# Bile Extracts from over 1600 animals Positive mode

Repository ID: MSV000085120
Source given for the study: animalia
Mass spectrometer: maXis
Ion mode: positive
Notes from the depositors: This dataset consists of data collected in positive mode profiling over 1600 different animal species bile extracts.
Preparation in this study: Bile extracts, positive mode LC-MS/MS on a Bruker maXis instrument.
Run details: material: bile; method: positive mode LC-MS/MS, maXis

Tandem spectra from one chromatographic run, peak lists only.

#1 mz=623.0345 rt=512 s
abundant [above 33% of base peak] at m/z 477.992 540.010 623.031.
less abundant [8-33%] at m/z 269.940 289.945 291.944 331.950 351.964 393.975 413.978 415.969 455.984 475.990 539.870 539.917 540.994 558.014.
low abundance [below 8%] at m/z 226.958.

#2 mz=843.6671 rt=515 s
abundant [above 33% of base peak] at m/z 184.076 841.699 843.664.
less abundant [8-33%] at m/z 226.955 241.143 551.509 561.418 590.421 603.519 840.675 841.646.
low abundance [below 8%] at m/z 158.966 193.110 336.924 351.249 404.909 420.853 562.374.

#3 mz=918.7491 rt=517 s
abundant [above 33% of base peak] at m/z 415.179 471.224 527.299 915.732 918.758.
less abundant [8-33%] at m/z 158.970 163.117 259.170 367.235 368.244 416.176 472.240 528.300 563.226 581.240 661.518 662.509 916.697.

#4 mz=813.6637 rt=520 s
abundant [above 33% of base peak] at m/z 184.076.
less abundant [8-33%] at m/z 185.081 200.958 533.419.
low abundance [below 8%] at m/z 146.990 226.956 241.147 265.257 270.974 312.049 321.238 495.451 531.387 533.340 533.388 535.418 559.417 561.406.

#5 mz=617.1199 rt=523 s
abundant [above 33% of base peak] at m/z 617.112.
less abundant [8-33%] at m/z 226.953 558.012.
low abundance [below 8%] at m/z 134.946 158.976 218.926 248.985 301.069 373.072 540.001.

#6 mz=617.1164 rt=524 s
abundant [above 33% of base peak] at m/z 617.117.
low abundance [below 8%] at m/z 158.970 200.955 216.926 223.064 224.063 225.040 226.045 227.050 239.095 299.024 299.064 300.057 301.063 302.063 355.074 357.055 375.071.

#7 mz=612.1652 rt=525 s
abundant [above 33% of base peak] at m/z 223.064 225.043 299.061 300.061 355.073.
less abundant [8-33%] at m/z 200.964 224.068 226.040 227.042 281.049 285.002 297.082 301.043 301.073 303.027 356.065 357.065 373.074.

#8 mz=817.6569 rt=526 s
abundant [above 33% of base peak] at m/z 815.672 817.646.
less abundant [8-33%] at m/z 184.079 211.100 216.929 241.144 321.241 535.388 560.413 561.392 814.672 815.539.
low abundance [below 8%] at m/z 184.042 507.390 533.384 533.424 535.436 813.664.

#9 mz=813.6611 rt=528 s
abundant [above 33% of base peak] at m/z 184.076 813.655.
less abundant [8-33%] at m/z 185.077 200.951 211.103 241.139 319.222 320.230 321.242 533.421 535.393 811.646.
low abundance [below 8%] at m/z 137.100 186.075 209.113 531.354 577.508 605.544.

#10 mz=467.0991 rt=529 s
abundant [above 33% of base peak] at m/z 467.099.
low abundance [below 8%] at m/z 203.015 257.081 438.315.

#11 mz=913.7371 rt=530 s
abundant [above 33% of base peak] at m/z 367.240 911.732 913.743.
less abundant [8-33%] at m/z 200.960 226.950 313.176 365.225 469.378 551.518 553.379 553.412 631.476 657.505 659.482 661.458 661.516 909.723 910.714.

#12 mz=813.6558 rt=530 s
abundant [above 33% of base peak] at m/z 184.076.
less abundant [8-33%] at m/z 185.073 241.146 313.176 321.237 531.364 553.389 561.417 811.629 813.664.
low abundance [below 8%] at m/z 200.951 209.118 226.958 533.384 533.424 535.403 559.408 811.594.

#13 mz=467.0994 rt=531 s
abundant [above 33% of base peak] at m/z 467.100.
low abundance [below 8%] at m/z 109.106 128.948 135.010 284.811 329.107.

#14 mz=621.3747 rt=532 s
abundant [above 33% of base peak] at m/z 313.177 540.006 553.383.
less abundant [8-33%] at m/z 263.198 314.180 331.956 333.956 393.964 413.974 415.972 455.986 475.995 477.932 477.993 554.380 558.018 619.120.
low abundance [below 8%] at m/z 555.395.

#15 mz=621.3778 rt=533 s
abundant [above 33% of base peak] at m/z 313.181 393.975 477.985 540.007 553.388 558.010.
less abundant [8-33%] at m/z 125.999 269.934 314.178 331.956 340.360 351.960 373.967 393.925 415.972 455.986 475.994 541.002.

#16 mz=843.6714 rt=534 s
abundant [above 33% of base peak] at m/z 841.694 843.675.
less abundant [8-33%] at m/z 158.966 184.889 200.949 226.955 241.144 559.403 561.410 562.417 569.385 589.438 641.517 839.662 840.683.
low abundance [below 8%] at m/z 216.928 351.227 521.448.

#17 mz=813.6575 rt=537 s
abundant [above 33% of base peak] at m/z 184.077 813.655.
less abundant [8-33%] at m/z 109.101 185.081 200.948 211.096 226.954 241.144 319.235 336.937 495.444 531.367 533.401 534.392 535.412 559.435 561.401 615.508.

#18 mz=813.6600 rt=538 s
abundant [above 33% of base peak] at m/z 184.073 200.953 319.226 321.243 813.664.
less abundant [8-33%] at m/z 185.075 211.098 226.956 241.137 336.920 507.407 531.387 535.389 557.414 559.430 561.403 577.518 811.654.

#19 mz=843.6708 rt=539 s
abundant [above 33% of base peak] at m/z 841.697 843.672.
less abundant [8-33%] at m/z 200.955 226.953 241.142 319.220 321.234 351.252 561.404 562.402 562.428 840.681 841.160 841.625 842.151.
low abundance [below 8%] at m/z 209.117 589.426 841.568.

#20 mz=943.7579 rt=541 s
abundant [above 33% of base peak] at m/z 943.760.
less abundant [8-33%] at m/z 365.230 367.240 661.495 687.522 941.739.
low abundance [below 8%] at m/z 226.954 368.253 622.486 659.488 662.503 685.469 685.510 688.532 689.525 939.753 940.750 941.644.

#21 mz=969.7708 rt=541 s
abundant [above 33% of base peak] at m/z 969.777.
less abundant [8-33%] at m/z 367.241 687.522 967.753.
low abundance [below 8%] at m/z 200.956 216.931 226.955 362.887 365.231 367.190 368.249 493.375 603.540 685.489 686.517 688.518 689.532 797.620.

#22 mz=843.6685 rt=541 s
abundant [above 33% of base peak] at m/z 841.689 843.669.
less abundant [8-33%] at m/z 200.959 209.115 226.953 241.145 321.237 559.401 561.402 562.413 840.674 841.160 841.616.
low abundance [below 8%] at m/z 293.214 336.919 351.252 839.671 841.551.

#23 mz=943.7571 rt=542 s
abundant [above 33% of base peak] at m/z 941.745 943.757.
less abundant [8-33%] at m/z 365.227 367.243 687.513 940.772.
low abundance [below 8%] at m/z 200.953 226.957 368.245 659.468 661.448 661.505 685.484 688.528 804.544 805.568 939.772 941.625.

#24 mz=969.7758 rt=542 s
abundant [above 33% of base peak] at m/z 969.777.
less abundant [8-33%] at m/z 367.244 967.751.
low abundance [below 8%] at m/z 226.952 365.234 368.249 430.889 685.446 685.506 686.522 687.430 687.508 688.523 689.531 842.711 965.687 967.468 967.626.

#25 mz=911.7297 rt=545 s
abundant [above 33% of base peak] at m/z 911.731.
less abundant [8-33%] at m/z 200.954 216.932 226.956 319.231 327.230 335.218 337.239 365.220 629.461 655.486 841.706 843.543 843.661 844.682 907.686 909.736.
low abundance [below 8%] at m/z 841.656.

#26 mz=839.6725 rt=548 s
abundant [above 33% of base peak] at m/z 226.953 839.671.
less abundant [8-33%] at m/z 227.949 265.245 319.226 321.244 362.920 430.919 521.471 557.415 559.422 561.413 587.453 641.512.
low abundance [below 8%] at m/z 158.966 577.515 613.402 613.439.

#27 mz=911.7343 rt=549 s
abundant [above 33% of base peak] at m/z 911.730.
less abundant [8-33%] at m/z 200.946 218.925 226.954 335.215 336.913 337.239 629.472 841.701 842.698 843.676 844.682 909.637 909.697.
low abundance [below 8%] at m/z 135.005 279.227 493.377 657.510.

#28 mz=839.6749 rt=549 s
abundant [above 33% of base peak] at m/z 226.954 839.682.
less abundant [8-33%] at m/z 158.967 200.950 209.120 241.153 294.938 319.221 321.233 362.914 522.477 557.411 560.435 639.490 641.528.
low abundance [below 8%] at m/z 293.214 362.863 837.200.

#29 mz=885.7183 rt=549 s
abundant [above 33% of base peak] at m/z 885.714.
less abundant [8-33%] at m/z 200.948 226.949 335.209 629.469 816.665 817.655 818.656 883.621 883.701.
low abundance [below 8%] at m/z 216.925 310.931 337.245 422.893 604.470 631.473 882.711 883.552.

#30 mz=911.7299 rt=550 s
abundant [above 33% of base peak] at m/z 911.741.
less abundant [8-33%] at m/z 335.219 909.708.
low abundance [below 8%] at m/z 200.955 226.939 333.210 337.236 615.498 629.466 631.487 655.497 657.502 841.689 842.682 843.685 907.655 908.641 908.709.
